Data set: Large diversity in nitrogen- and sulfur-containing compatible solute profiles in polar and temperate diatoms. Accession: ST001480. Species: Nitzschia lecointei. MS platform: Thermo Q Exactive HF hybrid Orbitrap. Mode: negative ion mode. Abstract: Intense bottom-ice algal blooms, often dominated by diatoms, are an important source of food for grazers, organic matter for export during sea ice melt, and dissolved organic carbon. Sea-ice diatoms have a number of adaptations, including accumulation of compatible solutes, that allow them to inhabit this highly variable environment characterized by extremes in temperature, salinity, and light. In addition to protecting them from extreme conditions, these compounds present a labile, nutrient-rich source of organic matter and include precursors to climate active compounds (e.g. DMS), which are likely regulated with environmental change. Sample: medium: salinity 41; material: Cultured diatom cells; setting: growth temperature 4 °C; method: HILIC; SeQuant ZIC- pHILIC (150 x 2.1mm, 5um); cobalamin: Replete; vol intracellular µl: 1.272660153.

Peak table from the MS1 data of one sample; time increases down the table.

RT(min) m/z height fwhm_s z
4.30 138.066 2.3e5 6 -
4.30 79.956 1.8e5 35 -
4.30 111.019 1.5e5 24 -
4.30 95.983 1.3e5 6 -
4.30 146.024 1.3e5 19 -
4.32 130.040 7.4e5 7 -
4.32 105.045 6.3e5 5 -
4.32 157.051 6.0e5 7 -
4.32 121.051 5.9e5 9 -
4.32 133.051 5.3e5 10 -
4.32 171.067 5.0e5 10 -
4.32 118.040 4.5e5 7 -
4.32 148.051 4.3e5 8 -
4.32 134.035 4.2e5 11 -
4.32 186.078 3.3e5 13 -
4.32 64.000 1.4e5 11 -
4.32 206.163 9.8e4 5 -
4.33 87.008 1.2e5 10 -
4.35 61.027 3.0e5 32 -
4.36 164.035 1.2e5 56 -
4.38 61.004 3.0e5 20 -
4.38 215.092 1.4e5 7 -
4.39 148.952 8.0e4 8 -
4.41 61.017 7.1e5 13 -
4.41 114.935 6.0e5 12 -
4.41 227.473 2.1e5 28 -
4.42 61.017 6.1e5 14 -
4.44 96.056 1.1e5 7 -
4.46 283.638 8.3e4 10 -
4.49 78.918 1.3e5 16 -
4.50 120.056 7.0e5 5 -
4.50 171.067 4.9e5 11 -
4.50 157.051 3.7e5 5 -
4.50 122.035 1.6e5 8 -
4.56 114.935 6.0e5 10 -
4.56 194.906 2.1e5 54 -
4.56 64.000 1.3e5 9 -
4.56 157.012 9.5e4 8 -
4.58 214.081 2.4e5 39 -
4.58 137.940 1.3e5 19 -
4.58 168.050 1.2e5 12 -
4.59 120.056 6.5e5 6 -
4.59 121.051 6.0e5 6 -
4.59 131.035 5.5e5 13 -
4.59 81.045 5.4e5 5 -
4.59 60.869 5.1e5 4 -
4.59 133.051 5.0e5 13 -
4.59 159.067 5.0e5 11 -
4.59 163.062 5.0e5 5 -
4.59 105.045 4.8e5 6 -
4.59 136.051 4.7e5 5 -
4.59 111.055 4.6e5 5 -
4.59 147.067 4.6e5 8 -
4.59 68.013 4.4e5 4 -
4.59 186.078 4.2e5 9 -
4.59 134.035 4.2e5 7 -
4.59 150.066 4.1e5 4 -
4.59 123.055 3.9e5 10 -
4.59 124.051 3.6e5 8 -
4.59 61.003 3.2e5 9 -
4.59 110.035 2.8e5 10 -
4.59 107.024 2.7e5 6 -
4.59 135.067 2.4e5 6 -
4.59 189.078 2.1e5 7 -
4.59 206.163 9.7e4 7 -
4.63 61.027 2.7e5 14 -
4.63 93.008 1.2e5 6 -
4.64 61.017 6.6e5 5 -
4.64 167.057 1.3e5 11 -
4.66 72.992 1.2e5 6 -
4.67 61.115 6.5e5 31 -
4.67 60.869 6.2e5 22 -
4.67 99.019 1.8e5 27 -
4.67 171.102 8.8e4 6 -
4.69 117.018 1.0e5 9 -
4.73 100.985 1.5e5 69 -
4.75 60.979 2.2e5 8 -
4.81 65.997 1.8e5 21 -
4.81 96.008 1.4e5 52 -
4.83 95.979 4.2e5 110 -
4.83 277.145 1.5e5 24 -
4.84 114.935 6.3e5 19 -
4.86 72.008 8.6e4 9 -
4.87 93.000 4.9e5 15 -
4.89 61.027 3.0e5 17 -
4.89 60.973 1.5e5 5 -
4.89 227.472 1.2e5 7 -
4.89 117.055 9.0e4 11 -
4.92 199.170 1.8e5 32 -
4.92 87.008 1.1e5 17 -
4.94 147.067 2.4e5 13 -
4.94 107.024 2.1e5 10 -
4.94 108.056 1.4e5 12 -
4.94 112.998 1.4e5 72 -
4.97 61.002 7.5e5 7 -
4.97 91.021 1.6e5 37 -
5.00 72.992 1.2e5 15 -
5.01 60.957 3.1e5 21 -
5.01 137.940 1.1e5 16 -
5.03 129.055 1.2e5 10 -
